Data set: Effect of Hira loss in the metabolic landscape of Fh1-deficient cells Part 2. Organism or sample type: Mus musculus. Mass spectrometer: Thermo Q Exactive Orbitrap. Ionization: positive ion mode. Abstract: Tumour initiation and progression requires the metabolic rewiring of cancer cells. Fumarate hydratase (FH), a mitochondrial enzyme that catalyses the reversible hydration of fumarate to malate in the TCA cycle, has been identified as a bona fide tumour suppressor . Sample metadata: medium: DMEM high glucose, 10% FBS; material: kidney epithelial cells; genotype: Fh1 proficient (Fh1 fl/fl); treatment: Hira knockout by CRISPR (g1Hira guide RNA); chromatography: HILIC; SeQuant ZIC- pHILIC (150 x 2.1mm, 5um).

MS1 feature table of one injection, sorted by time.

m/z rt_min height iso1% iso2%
161.107 3.61 1.4e5 - -
136.076 3.63 9.5e5 - -
210.050 3.63 7.9e5 9 -
758.568 3.63 4.7e5 57 -
148.076 3.63 3.0e5 - -
121.065 3.63 2.1e5 - -
227.139 3.63 2.1e5 - -
175.108 3.63 1.4e5 - -
421.137 3.65 4.7e5 - -
730.537 3.65 2.7e5 24 -
505.221 3.65 2.3e5 - -
331.165 3.65 2.1e5 - -
718.572 3.65 2.0e5 - -
306.181 3.65 1.8e5 - -
212.125 3.65 1.7e5 - -
421.200 3.65 9.5e4 - -
704.577 3.65 9.4e4 - -
172.116 3.67 1.1e6 - -
193.095 3.67 1.1e6 7 -
548.296 3.67 7.3e5 - -
446.168 3.67 4.8e5 - -
492.087 3.67 4.6e5 18 92
188.068 3.67 4.3e5 - -
91.054 3.67 3.1e5 - -
102.046 3.67 2.3e5 - -
422.184 3.67 2.2e5 - -
150.063 3.67 2.0e5 - -
119.073 3.67 1.9e5 - -
77.037 3.67 1.9e5 - -
253.180 3.67 1.6e5 - -
496.081 3.67 1.5e5 - -
120.084 3.69 7.2e5 - -
166.147 3.69 5.1e5 - -
121.078 3.69 4.9e5 - -
215.094 3.69 3.2e5 - -
447.160 3.69 2.4e5 - -
226.082 3.69 1.5e5 - -
209.092 3.69 1.5e5 - -
228.269 3.69 1.2e5 - -
261.121 3.71 3.9e5 - -
